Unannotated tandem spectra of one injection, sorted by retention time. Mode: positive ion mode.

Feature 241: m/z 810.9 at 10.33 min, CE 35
mz <- c(717.0, 791.9, 792.8, 793.9, 810.8)
rel <- c(120, 1000, 877, 31, 101)

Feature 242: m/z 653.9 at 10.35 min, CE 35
mz <- c(522.6, 539.2, 540.0, 558.9, 560.1, 576.3, 578.0, 595.0, 634.7, 635.7)
rel <- c(156, 237, 480, 1000, 203, 160, 311, 135, 204, 158)

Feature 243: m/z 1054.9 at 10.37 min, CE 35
mz <- c(794.8, 866.9, 940.9, 960.9, 978.8)
rel <- c(61, 89, 76, 1000, 446)

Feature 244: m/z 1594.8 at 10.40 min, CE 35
mz <- c(1251.7, 1383.7, 1406.6, 1499.8, 1500.7, 1509.1)
rel <- c(429, 411, 728, 136, 1000, 440)

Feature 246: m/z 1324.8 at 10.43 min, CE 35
mz <- c(970.9, 1064.9, 1077.6, 1117.1, 1136.7, 1209.6, 1230.1, 1230.8, 1248.0, 1248.8)
rel <- c(73, 209, 77, 68, 221, 62, 217, 1000, 94, 218)

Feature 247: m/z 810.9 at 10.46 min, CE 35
mz <- c(716.3, 717.0, 774.9, 791.9, 792.9, 809.1, 810.9)
rel <- c(32, 98, 31, 1000, 939, 34, 112)

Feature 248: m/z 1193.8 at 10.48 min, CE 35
mz <- c(964.9, 1006.0, 1019.4, 1079.0, 1079.7, 1098.3, 1098.9, 1099.9, 1115.5, 1117.9)
rel <- c(430, 304, 237, 1000, 445, 247, 697, 567, 405, 304)

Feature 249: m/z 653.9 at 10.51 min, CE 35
mz <- c(484.1, 539.2, 540.0, 557.6, 559.0, 559.9, 576.5, 595.8, 634.9, 636.0)
rel <- c(102, 553, 315, 103, 1000, 253, 160, 102, 114, 276)

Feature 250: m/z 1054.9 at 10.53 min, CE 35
mz <- c(794.9, 866.8, 941.0, 960.2, 960.8, 978.2, 978.8)
rel <- c(96, 58, 61, 107, 1000, 56, 351)

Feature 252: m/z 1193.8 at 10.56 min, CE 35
mz <- c(985.2, 1004.8, 1005.6, 1057.7, 1078.5, 1079.3, 1080.1, 1099.4, 1100.0, 1175.1)
rel <- c(263, 353, 224, 277, 183, 217, 160, 1000, 212, 289)

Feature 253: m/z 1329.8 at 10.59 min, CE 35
mz <- c(1061.2, 1068.7, 1101.1, 1122.8, 1140.3, 1214.8, 1215.5, 1234.8, 1236.0, 1310.8)
rel <- c(87, 188, 112, 155, 130, 644, 130, 1000, 387, 132)

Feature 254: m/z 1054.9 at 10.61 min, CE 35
mz <- c(794.7, 866.8, 884.8, 889.0, 940.9, 960.0, 960.8, 978.7)
rel <- c(81, 72, 31, 44, 47, 74, 1000, 434)

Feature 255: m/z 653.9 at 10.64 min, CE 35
mz <- c(465.3, 522.8, 539.8, 557.0, 558.8, 559.9, 577.1, 578.0, 634.5, 635.7)
rel <- c(198, 171, 617, 227, 1000, 276, 164, 208, 188, 476)

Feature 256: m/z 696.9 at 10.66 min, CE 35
mz <- c(583.0, 584.8, 602.3, 602.9, 620.1, 678.3, 679.0, 696.8)
rel <- c(34, 144, 155, 1000, 33, 57, 323, 120)

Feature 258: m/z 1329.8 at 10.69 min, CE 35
mz <- c(987.2, 1121.1, 1140.4, 1159.8, 1163.0, 1214.8, 1234.8, 1235.7, 1274.0, 1293.0)
rel <- c(204, 131, 274, 194, 161, 288, 1000, 448, 122, 157)

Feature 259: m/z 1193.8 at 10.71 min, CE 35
mz <- c(869.8, 958.8, 974.2, 1005.3, 1078.7, 1079.6, 1096.8, 1099.0, 1099.8, 1117.6)
rel <- c(130, 97, 106, 166, 290, 246, 155, 321, 1000, 296)

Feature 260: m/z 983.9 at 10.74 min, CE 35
mz <- c(753.2, 794.6, 795.6, 847.2, 869.1, 888.8, 889.8, 906.3, 907.9, 946.8)
rel <- c(178, 299, 133, 169, 584, 1000, 921, 230, 289, 170)

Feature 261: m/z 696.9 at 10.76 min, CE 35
mz <- c(582.9, 584.7, 602.2, 602.9, 678.7, 696.8)
rel <- c(32, 98, 172, 1000, 383, 119)

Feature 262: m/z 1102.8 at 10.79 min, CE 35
mz <- c(912.7, 914.9, 988.0, 992.7, 1004.0, 1008.2, 1008.9, 1026.4, 1027.0, 1085.1)
rel <- c(59, 272, 78, 67, 59, 241, 1000, 101, 107, 65)

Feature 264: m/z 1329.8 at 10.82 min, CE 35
mz <- c(1120.7, 1141.6, 1193.0, 1214.6, 1234.6, 1235.7, 1254.0, 1276.4, 1292.9, 1317.9)
rel <- c(261, 202, 120, 1000, 303, 259, 110, 164, 175, 112)

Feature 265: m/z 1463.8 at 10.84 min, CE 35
mz <- c(1126.0, 1139.4, 1204.2, 1232.9, 1275.9, 1348.6, 1366.5, 1368.7, 1369.8, 1387.4)
rel <- c(250, 163, 270, 167, 190, 458, 146, 1000, 516, 140)

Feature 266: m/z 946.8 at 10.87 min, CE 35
mz <- c(759.1, 776.9, 796.8, 811.0, 850.2, 852.7, 870.1, 870.9, 917.1, 929.2)
rel <- c(95, 52, 70, 204, 69, 1000, 190, 209, 57, 72)

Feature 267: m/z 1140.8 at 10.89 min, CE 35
mz <- c(953.1, 990.7, 1008.3, 1009.3, 1046.2, 1046.9, 1064.1, 1065.0, 1086.8, 1104.7)
rel <- c(122, 805, 167, 171, 440, 1000, 175, 128, 307, 243)

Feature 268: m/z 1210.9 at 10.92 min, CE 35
mz <- c(856.6, 928.9, 951.0, 1022.0, 1022.9, 1044.6, 1096.7, 1116.2, 1116.9, 1134.6)
rel <- c(62, 65, 99, 98, 245, 63, 187, 291, 1000, 307)

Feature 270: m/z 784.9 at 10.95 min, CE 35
mz <- c(597.2, 671.1, 689.2, 690.1, 691.0, 708.5, 740.8, 766.1, 766.9, 785.0)
rel <- c(87, 155, 109, 168, 1000, 121, 85, 99, 248, 93)

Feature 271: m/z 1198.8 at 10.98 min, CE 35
mz <- c(1009.5, 1011.0, 1083.6, 1084.8, 1102.8, 1103.8, 1104.8, 1121.1, 1122.0, 1122.7)
rel <- c(182, 177, 406, 288, 141, 271, 1000, 146, 142, 169)

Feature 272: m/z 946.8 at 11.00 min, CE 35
mz <- c(684.9, 686.7, 758.7, 810.7, 812.8, 852.3, 853.0, 870.8, 919.0, 928.8)
rel <- c(148, 82, 232, 135, 77, 687, 1000, 341, 84, 89)

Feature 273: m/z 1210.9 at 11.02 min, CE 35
mz <- c(929.1, 950.8, 968.9, 1022.8, 1044.7, 1096.9, 1115.6, 1116.8, 1134.2, 1134.8)
rel <- c(41, 71, 35, 114, 56, 116, 68, 1000, 74, 124)

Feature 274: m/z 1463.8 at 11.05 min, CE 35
mz <- c(919.0, 1089.0, 1180.0, 1203.3, 1233.7, 1260.8, 1348.3, 1368.3, 1369.0, 1388.0)
rel <- c(417, 311, 771, 309, 166, 157, 389, 633, 1000, 312)

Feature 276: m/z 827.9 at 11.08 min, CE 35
mz <- c(697.8, 715.0, 734.3, 735.0, 753.0, 792.0, 809.3, 810.2, 810.9, 811.9)
rel <- c(387, 564, 585, 924, 307, 313, 466, 642, 578, 1000)

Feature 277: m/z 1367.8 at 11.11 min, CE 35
mz <- c(1084.7, 1138.9, 1159.2, 1178.6, 1200.4, 1252.8, 1272.8, 1273.7, 1290.8, 1322.6)
rel <- c(84, 131, 74, 166, 94, 261, 1000, 219, 128, 66)

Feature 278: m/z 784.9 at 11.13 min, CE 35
mz <- c(671.0, 672.9, 690.3, 691.0, 708.5, 727.3, 740.8, 765.5, 766.8, 767.7)
rel <- c(205, 210, 371, 1000, 224, 89, 165, 93, 133, 68)

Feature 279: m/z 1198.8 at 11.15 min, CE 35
mz <- c(972.1, 1010.7, 1083.9, 1084.8, 1102.9, 1104.0, 1104.7, 1105.3, 1122.5, 1179.3)
rel <- c(86, 150, 110, 195, 230, 300, 1000, 97, 221, 81)

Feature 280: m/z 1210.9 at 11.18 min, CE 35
mz <- c(892.4, 1022.7, 1040.7, 1044.6, 1074.4, 1096.9, 1116.3, 1117.0, 1134.5, 1135.1)
rel <- c(70, 168, 86, 117, 70, 105, 312, 1000, 217, 107)

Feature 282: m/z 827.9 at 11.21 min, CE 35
mz <- c(697.8, 714.0, 715.0, 734.0, 735.0, 752.2, 791.9, 809.7, 810.9, 811.9)
rel <- c(217, 594, 1000, 259, 888, 237, 599, 463, 652, 702)

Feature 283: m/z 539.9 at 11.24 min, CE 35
mz <- c(445.8, 522.8)
rel <- c(146, 1000)

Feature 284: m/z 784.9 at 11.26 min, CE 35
mz <- c(596.9, 670.3, 671.1, 690.0, 690.9, 708.3, 708.9, 740.9, 766.0, 767.0)
rel <- c(66, 107, 82, 111, 1000, 141, 159, 65, 78, 193)

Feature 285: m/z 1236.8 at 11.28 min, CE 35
mz <- c(896.9, 973.1, 990.6, 1006.8, 1048.9, 1121.3, 1122.9, 1142.0, 1142.7, 1218.9)
rel <- c(163, 171, 327, 135, 242, 159, 401, 217, 1000, 127)

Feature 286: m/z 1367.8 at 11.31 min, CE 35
mz <- c(1176.6, 1178.9, 1234.8, 1252.8, 1272.6, 1273.7, 1290.4, 1291.3, 1348.4, 1349.2)
rel <- c(61, 170, 66, 70, 1000, 438, 103, 70, 42, 48)

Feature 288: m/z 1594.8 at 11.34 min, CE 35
mz <- c(1364.6, 1427.9, 1458.7, 1479.8, 1498.6, 1500.1, 1500.9, 1518.3)
rel <- c(344, 238, 193, 118, 295, 760, 1000, 317)

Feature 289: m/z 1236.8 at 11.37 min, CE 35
mz <- c(992.9, 1048.9, 1070.5, 1086.9, 1104.4, 1122.9, 1142.7, 1160.0, 1162.1, 1234.4)
rel <- c(81, 125, 65, 283, 104, 79, 1000, 74, 85, 49)

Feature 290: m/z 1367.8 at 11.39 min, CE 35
mz <- c(1156.8, 1178.8, 1179.7, 1252.1, 1253.6, 1272.2, 1272.8, 1273.6, 1289.6, 1290.5)
rel <- c(87, 417, 107, 130, 159, 228, 1000, 333, 93, 263)

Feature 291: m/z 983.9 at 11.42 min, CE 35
mz <- c(704.0, 795.9, 813.0, 865.1, 888.7, 889.9, 906.8, 936.5, 964.8, 966.6)
rel <- c(127, 115, 110, 153, 1000, 700, 108, 102, 261, 138)

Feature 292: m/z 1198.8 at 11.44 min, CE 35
mz <- c(842.9, 845.1, 1010.8, 1032.8, 1083.7, 1085.0, 1102.6, 1103.6, 1104.8, 1122.5)
rel <- c(68, 94, 284, 125, 115, 349, 147, 162, 1000, 89)

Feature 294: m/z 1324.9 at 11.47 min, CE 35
mz <- c(1064.8, 1096.3, 1136.2, 1136.9, 1158.5, 1210.0, 1210.8, 1230.0, 1230.7, 1248.4)
rel <- c(154, 47, 66, 221, 56, 51, 153, 129, 1000, 178)

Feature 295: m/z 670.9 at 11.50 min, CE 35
mz <- c(390.9, 501.2, 503.7, 504.7, 557.1, 575.9, 576.9, 594.8, 652.8, 671.0)
rel <- c(106, 69, 74, 224, 84, 300, 1000, 387, 263, 97)

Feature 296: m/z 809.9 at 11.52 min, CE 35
mz <- c(717.0, 774.8, 791.9, 792.8, 809.7)
rel <- c(96, 37, 1000, 822, 213)

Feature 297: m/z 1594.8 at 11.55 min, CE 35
mz <- c(1428.3, 1479.7, 1484.8, 1500.7, 1519.0)
rel <- c(534, 139, 585, 1000, 277)

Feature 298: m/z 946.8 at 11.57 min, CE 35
mz <- c(675.0, 758.3, 760.9, 810.9, 832.8, 852.9, 870.1, 870.9, 887.3, 929.0)
rel <- c(103, 49, 56, 206, 150, 1000, 171, 171, 87, 57)

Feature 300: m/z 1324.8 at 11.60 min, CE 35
mz <- c(1064.9, 1136.9, 1157.9, 1209.8, 1228.8, 1230.7, 1247.5, 1248.5, 1249.2, 1250.3)
rel <- c(131, 304, 86, 63, 60, 1000, 83, 153, 91, 128)

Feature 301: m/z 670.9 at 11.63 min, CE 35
mz <- c(410.9, 493.2, 558.7, 576.2, 576.9, 594.6, 595.2, 652.4, 653.2, 670.8)
rel <- c(115, 124, 80, 175, 1000, 146, 107, 305, 81, 78)

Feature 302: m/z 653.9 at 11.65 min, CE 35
mz <- c(392.9, 487.1, 539.1, 539.9, 554.9, 556.6, 559.0, 560.0, 635.1, 636.0)
rel <- c(183, 176, 604, 360, 319, 195, 1000, 636, 299, 401)

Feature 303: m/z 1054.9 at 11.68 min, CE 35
mz <- c(700.8, 794.9, 866.8, 885.0, 888.9, 940.9, 960.7, 978.3, 979.0)
rel <- c(49, 76, 75, 37, 44, 58, 1000, 92, 272)

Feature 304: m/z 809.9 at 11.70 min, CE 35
mz <- c(717.1, 774.8, 791.9, 792.9, 809.8)
rel <- c(141, 36, 1000, 725, 225)

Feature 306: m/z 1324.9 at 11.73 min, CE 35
mz <- c(1064.7, 1065.3, 1116.6, 1136.6, 1211.1, 1228.8, 1230.3, 1230.9, 1248.6, 1249.6)
rel <- c(72, 73, 51, 225, 89, 58, 355, 1000, 126, 183)

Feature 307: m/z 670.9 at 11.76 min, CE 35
mz <- c(409.3, 540.1, 566.3, 576.4, 577.0, 579.2, 594.8, 612.6, 652.8, 671.2)
rel <- c(93, 79, 106, 199, 1000, 93, 289, 147, 273, 172)

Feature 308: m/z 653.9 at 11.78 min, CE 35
mz <- c(539.5, 540.1, 559.1, 560.0, 561.0, 576.9, 577.8, 634.8, 636.0, 639.1)
rel <- c(811, 994, 551, 804, 238, 314, 1000, 214, 703, 209)

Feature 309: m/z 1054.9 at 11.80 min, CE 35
mz <- c(795.1, 866.3, 867.0, 885.0, 918.9, 941.1, 960.1, 960.9, 977.9, 978.8)
rel <- c(58, 34, 92, 31, 36, 32, 130, 1000, 66, 441)

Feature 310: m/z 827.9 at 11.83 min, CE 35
mz <- c(697.9, 714.0, 715.0, 732.7, 734.0, 735.1, 809.1, 809.9, 811.0, 812.0)
rel <- c(513, 303, 893, 386, 549, 549, 439, 365, 1000, 753)

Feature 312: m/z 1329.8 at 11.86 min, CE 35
mz <- c(1101.0, 1140.6, 1141.5, 1192.6, 1214.7, 1215.8, 1234.6, 1235.6, 1252.9, 1310.7)
rel <- c(253, 190, 281, 263, 1000, 296, 835, 671, 216, 328)

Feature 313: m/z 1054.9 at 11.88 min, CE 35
mz <- c(794.9, 866.6, 867.2, 888.9, 940.9, 960.8, 978.8, 996.3)
rel <- c(40, 65, 31, 38, 38, 1000, 472, 33)

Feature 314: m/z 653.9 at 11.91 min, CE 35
mz <- c(454.3, 538.9, 539.8, 559.0, 560.0, 560.8, 576.8, 585.1, 586.3, 602.4)
rel <- c(107, 154, 1000, 372, 809, 130, 502, 178, 126, 151)

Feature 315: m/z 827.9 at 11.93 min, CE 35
mz <- c(698.0, 714.9, 732.8, 734.3, 734.9, 753.0, 792.1, 809.7, 810.9, 811.7)
rel <- c(295, 467, 196, 452, 1000, 236, 269, 445, 738, 812)

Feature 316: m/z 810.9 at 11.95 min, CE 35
mz <- c(716.3, 717.0, 774.8, 791.9, 792.9, 793.9, 809.1, 810.8)
rel <- c(35, 128, 42, 1000, 732, 31, 33, 138)

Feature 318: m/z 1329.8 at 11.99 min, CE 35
mz <- c(1100.9, 1140.6, 1169.1, 1192.5, 1214.6, 1215.8, 1234.8, 1235.6, 1253.2, 1311.1)
rel <- c(122, 152, 109, 83, 466, 112, 1000, 233, 111, 105)

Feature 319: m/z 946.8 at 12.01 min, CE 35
mz <- c(675.0, 776.7, 810.8, 827.7, 850.5, 852.8, 864.9, 869.8, 870.8, 872.5)
rel <- c(94, 79, 266, 35, 42, 1000, 43, 69, 54, 58)

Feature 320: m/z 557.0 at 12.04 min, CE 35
mz <- c(539.9)
rel <- c(1000)

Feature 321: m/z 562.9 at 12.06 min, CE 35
mz <- c(469.0, 475.1, 544.9, 562.6)
rel <- c(45, 70, 1000, 193)

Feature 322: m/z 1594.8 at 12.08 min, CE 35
mz <- c(1233.6, 1240.9, 1347.6, 1386.8, 1406.7, 1424.1, 1469.4, 1480.1, 1499.9, 1500.6)
rel <- c(127, 62, 99, 91, 559, 175, 57, 312, 1000, 937)

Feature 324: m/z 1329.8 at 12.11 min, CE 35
mz <- c(1020.1, 1140.7, 1141.7, 1194.0, 1214.8, 1215.8, 1234.7, 1235.7, 1252.9, 1311.0)
rel <- c(90, 124, 108, 72, 159, 95, 1000, 242, 122, 140)

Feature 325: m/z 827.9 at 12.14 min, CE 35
mz <- c(698.0, 714.9, 732.8, 733.6, 734.9, 752.5, 791.8, 809.6, 810.9, 811.8)
rel <- c(461, 886, 173, 425, 888, 243, 379, 519, 1000, 712)

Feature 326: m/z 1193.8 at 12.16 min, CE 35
mz <- c(713.3, 965.2, 1027.4, 1078.8, 1079.9, 1098.7, 1099.9, 1117.2, 1135.8, 1175.7)
rel <- c(157, 344, 143, 473, 279, 1000, 978, 360, 150, 175)

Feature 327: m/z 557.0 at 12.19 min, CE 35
mz <- c(539.8)
rel <- c(1000)

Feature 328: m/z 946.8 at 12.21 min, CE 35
mz <- c(666.9, 675.0, 717.1, 758.8, 810.9, 832.0, 852.3, 853.0, 870.6, 908.9)
rel <- c(81, 38, 43, 155, 403, 46, 462, 1000, 221, 37)

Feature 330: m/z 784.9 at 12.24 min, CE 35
mz <- c(596.7, 670.0, 671.0, 690.2, 691.0, 707.9, 708.8, 766.0, 766.8, 767.8)
rel <- c(85, 145, 76, 313, 1000, 67, 135, 108, 69, 68)

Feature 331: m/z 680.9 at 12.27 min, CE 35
mz <- c(493.0, 586.9, 604.9)
rel <- c(77, 1000, 227)

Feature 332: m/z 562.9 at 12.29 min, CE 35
mz <- c(341.1, 469.0, 475.1, 544.9, 562.9)
rel <- c(37, 64, 76, 1000, 161)

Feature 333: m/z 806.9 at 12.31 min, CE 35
mz <- c(670.4, 675.0, 692.1, 693.0, 707.8, 712.9, 730.6, 787.8, 788.8, 806.8)
rel <- c(91, 88, 336, 228, 90, 1000, 72, 118, 728, 122)

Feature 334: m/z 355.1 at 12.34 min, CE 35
mz <- c(267.0, 284.9, 339.1)
rel <- c(1000, 191, 42)

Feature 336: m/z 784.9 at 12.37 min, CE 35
mz <- c(484.8, 669.9, 671.0, 671.8, 689.9, 690.9, 709.0, 726.7, 767.2, 784.6)
rel <- c(80, 237, 220, 89, 153, 1000, 399, 116, 246, 97)

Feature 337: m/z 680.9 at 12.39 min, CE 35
mz <- c(492.9, 586.8, 604.2, 604.8)
rel <- c(91, 1000, 51, 154)

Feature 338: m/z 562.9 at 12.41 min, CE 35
mz <- c(468.8, 475.2, 544.9, 562.9)
rel <- c(72, 58, 1000, 126)

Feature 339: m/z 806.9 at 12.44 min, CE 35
mz <- c(674.8, 692.4, 693.0, 712.9, 729.2, 730.7, 770.6, 787.9, 788.9, 790.2)
rel <- c(262, 196, 637, 867, 115, 100, 101, 169, 1000, 109)

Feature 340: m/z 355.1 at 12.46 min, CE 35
mz <- c(267.0, 284.9, 339.1)
rel <- c(1000, 184, 44)

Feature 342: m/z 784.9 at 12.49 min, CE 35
mz <- c(597.0, 670.0, 671.1, 689.5, 690.8, 708.7, 756.9, 765.5, 766.8, 784.7)
rel <- c(154, 212, 355, 135, 1000, 528, 59, 130, 267, 55)

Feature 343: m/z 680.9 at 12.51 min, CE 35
mz <- c(492.9, 586.4, 587.0, 603.5, 604.8, 663.0)
rel <- c(129, 160, 1000, 33, 228, 52)

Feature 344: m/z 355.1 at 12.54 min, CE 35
mz <- c(267.1, 284.9, 339.1)
rel <- c(1000, 183, 45)

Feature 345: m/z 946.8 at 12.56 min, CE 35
mz <- c(717.1, 758.8, 776.8, 810.8, 828.5, 832.3, 852.8, 870.2, 871.0, 888.3)
rel <- c(97, 77, 32, 549, 60, 36, 1000, 193, 49, 99)

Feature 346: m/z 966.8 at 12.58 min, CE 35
mz <- c(718.9, 781.0, 833.1, 835.9, 853.5, 854.9, 873.8, 874.9, 892.3, 950.8)
rel <- c(37, 181, 37, 68, 47, 203, 197, 1000, 105, 262)

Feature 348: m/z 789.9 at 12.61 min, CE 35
mz <- c(547.8, 675.1, 676.0, 692.9, 695.0, 696.1, 741.4, 770.8, 771.9, 773.1)
rel <- c(156, 161, 348, 175, 370, 560, 186, 217, 1000, 167)

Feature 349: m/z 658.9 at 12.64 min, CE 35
mz <- c(523.1, 544.2, 545.0, 561.5, 562.6, 564.0, 565.0, 582.6, 640.9, 658.9)
rel <- c(147, 147, 1000, 104, 416, 101, 769, 298, 191, 93)

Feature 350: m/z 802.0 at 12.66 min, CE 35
mz <- c(686.8, 687.8, 707.0, 707.8, 725.3, 743.3, 783.0, 783.9, 784.9, 802.1)
rel <- c(558, 414, 204, 1000, 259, 114, 318, 504, 394, 128)

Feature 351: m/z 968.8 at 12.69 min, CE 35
mz <- c(648.6, 780.9, 854.9, 872.5, 873.7, 874.9, 891.7, 892.5, 949.6, 951.0)
rel <- c(45, 176, 74, 74, 195, 1000, 49, 81, 48, 169)

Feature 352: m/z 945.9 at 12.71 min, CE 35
mz <- c(717.1, 758.7, 776.1, 777.0, 811.0, 828.8, 833.0, 852.8, 870.9, 927.8)
rel <- c(54, 95, 54, 62, 505, 99, 54, 1000, 210, 46)

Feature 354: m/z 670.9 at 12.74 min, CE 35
mz <- c(410.9, 534.9, 576.2, 576.9, 594.3, 594.9, 642.8, 652.9, 653.9, 670.6)
rel <- c(138, 71, 238, 1000, 237, 107, 42, 326, 78, 69)

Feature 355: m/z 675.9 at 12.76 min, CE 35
mz <- c(544.9, 561.8, 579.4, 580.9, 582.0, 598.1, 598.9, 599.8, 658.1, 658.9)
rel <- c(51, 170, 64, 1000, 332, 207, 201, 85, 75, 156)

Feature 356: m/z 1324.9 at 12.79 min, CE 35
mz <- c(822.8, 1096.0, 1097.0, 1137.1, 1171.0, 1187.9, 1188.8, 1191.7, 1210.7, 1230.8)
rel <- c(69, 71, 108, 157, 71, 160, 136, 65, 308, 1000)

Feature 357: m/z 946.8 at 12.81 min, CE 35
mz <- c(757.8, 758.9, 810.9, 828.0, 832.9, 850.9, 852.7, 870.0, 870.8, 928.6)
rel <- c(65, 182, 719, 127, 121, 65, 1000, 59, 240, 52)

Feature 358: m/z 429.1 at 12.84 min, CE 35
mz <- c(293.1, 318.9, 335.0, 341.1, 358.8)
rel <- c(35, 53, 107, 1000, 93)

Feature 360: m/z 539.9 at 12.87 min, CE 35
mz <- c(445.8, 522.9, 539.6)
rel <- c(153, 1000, 33)

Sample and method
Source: Homo sapiens
Mass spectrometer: Thermo LTQ XL
Sample: material: sweat; fraction: gel slice K; treatment: exercise on treadmill; method: gel loaded with 2ug_Protein; chromatography: Reversed phase; Easy-Spray PepMap 50µm x 150µm, 100Å, 2µm
Project: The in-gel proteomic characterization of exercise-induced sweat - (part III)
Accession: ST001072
